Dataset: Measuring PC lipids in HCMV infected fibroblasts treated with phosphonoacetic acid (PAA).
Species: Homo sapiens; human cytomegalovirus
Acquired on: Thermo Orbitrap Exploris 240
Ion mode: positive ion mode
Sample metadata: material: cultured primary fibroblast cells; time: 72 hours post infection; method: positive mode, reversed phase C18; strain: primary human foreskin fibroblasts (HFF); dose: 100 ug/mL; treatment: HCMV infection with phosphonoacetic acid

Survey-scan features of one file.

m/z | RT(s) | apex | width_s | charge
669.5426 | 540 | 3.2e5 | 6 | 1
895.6975 | 540 | 3.1e5 | 29 | -
661.5165 | 540 | 2.7e5 | 5 | -
878.6653 | 540 | 2.5e5 | 5 | 1
856.6782 | 540 | 1.8e5 | 17 | -
685.5166 | 540 | 1.3e5 | 4 | -
686.4391 | 540 | 6.8e4 | 17 | -
645.5428 | 541 | 7.9e5 | 6 | 1
656.6341 | 541 | 5.6e5 | 5 | 1
696.6502 | 541 | 5.1e5 | 6 | 1
696.6263 | 541 | 3.8e5 | 5 | 1
668.6543 | 541 | 2.9e5 | 5 | 1
761.7492 | 541 | 2.4e5 | 5 | -
733.7185 | 541 | 2.0e5 | 4 | 1
734.6654 | 541 | 1.9e5 | 5 | -
339.2893 | 541 | 1.8e5 | 10 | -
747.7336 | 541 | 1.5e5 | 8 | 1
341.3051 | 541 | 1.5e5 | 13 | -
725.7475 | 541 | 1.3e5 | 6 | -
1035.8204 | 541 | 1.2e5 | 4 | -
629.5509 | 541 | 9.3e4 | 11 | -
654.3134 | 541 | 8.3e4 | 8 | -
306.2903 | 541 | 7.7e4 | 11 | -
518.3838 | 541 | 7.0e4 | 16 | -
718.5750 | 541 | 6.2e4 | 9 | -
775.7654 | 542 | 4.1e5 | 5 | 1
605.5498 | 542 | 3.5e5 | 7 | 1
279.0933 | 542 | 1.8e5 | 18 | -
690.6373 | 542 | 9.8e4 | 5 | -
882.6943 | 542 | 9.2e4 | 23 | -
918.6175 | 542 | 8.9e4 | 13 | -
666.6389 | 542 | 8.5e4 | 7 | -
632.6339 | 543 | 7.1e5 | 5 | 1
802.6672 | 543 | 4.5e5 | 18 | 1
786.6367 | 543 | 3.5e5 | 8 | 1
733.7544 | 543 | 3.0e5 | 4 | 1
690.6037 | 543 | 2.3e5 | 7 | 1
719.7390 | 543 | 2.3e5 | 4 | -
808.6196 | 543 | 1.2e5 | 8 | -
732.6508 | 543 | 1.0e5 | 6 | -
695.5583 | 543 | 7.9e4 | 8 | -
723.7335 | 544 | 4.1e5 | 5 | 1
709.7181 | 544 | 3.3e5 | 5 | 1
751.7650 | 544 | 3.1e5 | 5 | 1
672.6265 | 544 | 2.5e5 | 5 | -
696.7055 | 544 | 1.3e5 | 4 | -
774.6969 | 544 | 1.0e5 | 6 | -
772.2739 | 544 | 9.8e4 | 6 | -
240.2322 | 544 | 9.5e4 | 18 | -
467.3827 | 544 | 9.0e4 | 11 | -
658.6108 | 545 | 5.4e5 | 5 | 1
829.7160 | 545 | 4.4e5 | 13 | 1
695.7021 | 545 | 1.7e5 | 4 | -
941.8489 | 545 | 1.7e5 | 4 | 1
680.6666 | 545 | 1.6e5 | 4 | -
876.6856 | 545 | 8.4e4 | 13 | -
473.4393 | 545 | 6.3e4 | 11 | -
646.5771 | 546 | 1.8e5 | 6 | -
671.5586 | 546 | 1.4e5 | 10 | -
688.6229 | 546 | 9.1e4 | 11 | -
651.5326 | 546 | 7.3e4 | 4 | -
207.1856 | 546 | 6.7e4 | 13 | -
644.6333 | 547 | 4.2e5 | 5 | 1
708.6285 | 547 | 1.7e5 | 6 | 1
840.5738 | 547 | 9.7e4 | 17 | -
560.8713 | 547 | 9.0e4 | 20 | -
836.6526 | 547 | 8.5e4 | 6 | -
236.1726 | 547 | 7.8e4 | 18 | -
606.4723 | 547 | 6.9e4 | 16 | -
666.6029 | 548 | 3.5e5 | 8 | 1
763.7656 | 548 | 2.7e5 | 6 | 1
812.6524 | 548 | 2.6e5 | 8 | 1
750.6979 | 548 | 1.7e5 | 7 | 1
877.6879 | 548 | 1.1e5 | 12 | -
736.6805 | 548 | 1.0e5 | 8 | -
706.6828 | 548 | 9.1e4 | 4 | -
834.6350 | 548 | 9.0e4 | 5 | -
850.6104 | 548 | 9.0e4 | 13 | -
768.5527 | 548 | 6.6e4 | 11 | -
367.3365 | 548 | 6.2e4 | 6 | -
708.6503 | 548 | 1.4e5 | 8 | -
722.6657 | 548 | 1.0e5 | 7 | -
792.5665 | 548 | 9.3e4 | 7 | -
492.8839 | 548 | 7.4e4 | 17 | -
702.8636 | 548 | 6.6e4 | 11 | -
872.7010 | 549 | 4.2e5 | 13 | 1
852.6832 | 549 | 4.1e5 | 24 | -
828.6828 | 549 | 3.6e5 | 19 | 1
621.6295 | 549 | 1.2e5 | 4 | -
813.6201 | 549 | 9.0e4 | 6 | -
544.1378 | 549 | 7.9e4 | 13 | -
278.2454 | 550 | 7.4e4 | 12 | -
712.6807 | 550 | 6.9e4 | 4 | -
684.6283 | 551 | 2.8e5 | 10 | 1
649.5919 | 551 | 2.2e5 | 5 | -
661.6166 | 551 | 1.2e5 | 5 | -
1030.8051 | 551 | 1.0e5 | 6 | 1
548.5400 | 551 | 9.1e4 | 5 | -
424.8967 | 551 | 8.6e4 | 35 | -
902.6991 | 551 | 8.3e4 | 9 | 1
249.1849 | 551 | 7.5e4 | 13 | -
698.2548 | 552 | 1.5e5 | 37 | -
217.1071 | 552 | 8.1e4 | 11 | -
531.4621 | 552 | 6.8e4 | 11 | -
610.6243 | 552 | 6.7e4 | 6 | -
444.4047 | 553 | 9.0e4 | 24 | -
379.9163 | 553 | 7.7e4 | 11 | -
852.6453 | 554 | 4.5e5 | 6 | 1
874.6238 | 554 | 1.7e5 | 6 | -
944.7102 | 554 | 1.7e5 | 16 | 1
878.6991 | 555 | 3.8e5 | 17 | 1
853.6876 | 555 | 2.5e5 | 27 | -
1010.6022 | 555 | 1.1e5 | 4 | -
856.6788 | 556 | 6.8e5 | 6 | 1
878.6613 | 556 | 2.4e5 | 5 | 1
206.1903 | 556 | 8.9e4 | 36 | -
779.5924 | 556 | 8.7e4 | 20 | -
311.2345 | 556 | 7.5e4 | 26 | -
324.2467 | 556 | 6.6e4 | 21 | -
822.6733 | 557 | 3.4e5 | 20 | 1
808.6016 | 557 | 2.2e5 | 5 | 1
1057.8240 | 557 | 1.0e5 | 5 | -
1056.8200 | 557 | 8.9e4 | 8 | -
520.4359 | 557 | 8.2e4 | 22 | -
700.2532 | 557 | 8.0e4 | 47 | -
626.2822 | 557 | 7.3e4 | 23 | -
1322.2639 | 558 | 7.4e5 | 4 | 1
688.6002 | 558 | 7.1e5 | 5 | 1
896.7096 | 558 | 6.5e5 | 24 | 1
765.7441 | 558 | 3.7e5 | 5 | 1
1300.2829 | 558 | 2.5e5 | 4 | 1
614.6239 | 558 | 1.6e5 | 5 | -
942.6927 | 558 | 1.2e5 | 13 | -
496.4198 | 558 | 1.0e5 | 7 | -
847.6772 | 558 | 9.2e4 | 17 | -
213.2043 | 558 | 7.1e4 | 33 | -
210.1852 | 558 | 6.9e4 | 5 | -
838.5577 | 558 | 6.6e4 | 11 | -
908.7096 | 558 | 6.5e4 | 16 | -
947.7294 | 559 | 1.3e5 | 17 | -
579.4441 | 559 | 6.8e4 | 8 | -
843.7314 | 560 | 6.5e5 | 14 | 1
763.7653 | 560 | 6.0e5 | 5 | 1
749.7498 | 560 | 4.6e5 | 5 | 1
735.7341 | 560 | 4.0e5 | 5 | 1
865.7131 | 560 | 1.4e5 | 11 | -
692.6185 | 560 | 1.4e5 | 9 | -
423.3259 | 560 | 1.2e5 | 21 | -
776.7130 | 560 | 7.6e4 | 7 | -
702.6602 | 560 | 7.2e4 | 7 | -
698.6422 | 561 | 7.2e5 | 6 | 1
720.6978 | 561 | 2.0e5 | 5 | 1
714.6161 | 561 | 8.2e4 | 7 | -
811.6040 | 561 | 7.5e4 | 8 | -
670.5975 | 562 | 1.6e5 | 6 | -
240.2322 | 562 | 8.6e4 | 80 | -
712.6455 | 562 | 8.0e4 | 6 | -
906.6922 | 562 | 6.3e4 | 6 | -
880.6763 | 563 | 9.0e4 | 16 | -
355.0697 | 563 | 6.7e4 | 14 | -
740.6759 | 563 | 6.4e4 | 6 | -
747.6093 | 563 | 6.2e4 | 14 | -
607.5658 | 564 | 8.1e5 | 6 | 1
642.6031 | 564 | 7.9e5 | 5 | 1
726.6969 | 564 | 7.1e5 | 5 | 1
647.5584 | 564 | 7.0e5 | 5 | 1
698.6656 | 564 | 3.9e5 | 5 | 1
712.6813 | 564 | 3.2e5 | 6 | 1
663.5322 | 564 | 1.9e5 | 4 | -
341.3050 | 564 | 1.4e5 | 4 | -
734.5689 | 565 | 8.4e4 | 9 | -
884.7101 | 566 | 2.2e5 | 17 | 1
668.6185 | 566 | 1.3e5 | 8 | -
752.7133 | 566 | 7.4e4 | 4 | -
652.6582 | 567 | 7.5e5 | 5 | 1
634.6494 | 567 | 7.3e5 | 5 | 1
735.7700 | 567 | 3.3e5 | 5 | 1
721.7543 | 567 | 1.9e5 | 5 | -
674.6431 | 567 | 1.7e5 | 5 | -
946.7251 | 567 | 1.6e5 | 26 | -
725.7485 | 567 | 9.5e4 | 5 | -
790.6228 | 567 | 8.2e4 | 19 | -
945.7130 | 567 | 7.9e4 | 7 | -
783.5713 | 567 | 7.9e4 | 24 | -
711.7329 | 567 | 7.9e4 | 4 | -
324.2467 | 567 | 6.8e4 | 14 | -
306.2903 | 567 | 6.8e4 | 30 | -
244.2273 | 567 | 6.7e4 | 6 | -
854.6985 | 568 | 1.8e5 | 27 | 1
590.4779 | 568 | 8.8e4 | 39 | -
972.7405 | 568 | 8.5e4 | 8 | 1
640.6620 | 568 | 7.8e4 | 11 | -
840.5739 | 568 | 7.0e4 | 19 | -
258.2700 | 568 | 6.3e4 | 7 | -
367.3360 | 569 | 2.5e5 | 5 | 1
431.2374 | 569 | 1.2e5 | 17 | -
372.3190 | 569 | 1.1e5 | 31 | -
736.6599 | 569 | 8.3e4 | 4 | -
850.6100 | 569 | 6.5e4 | 32 | -
660.6649 | 570 | 2.7e5 | 5 | 1
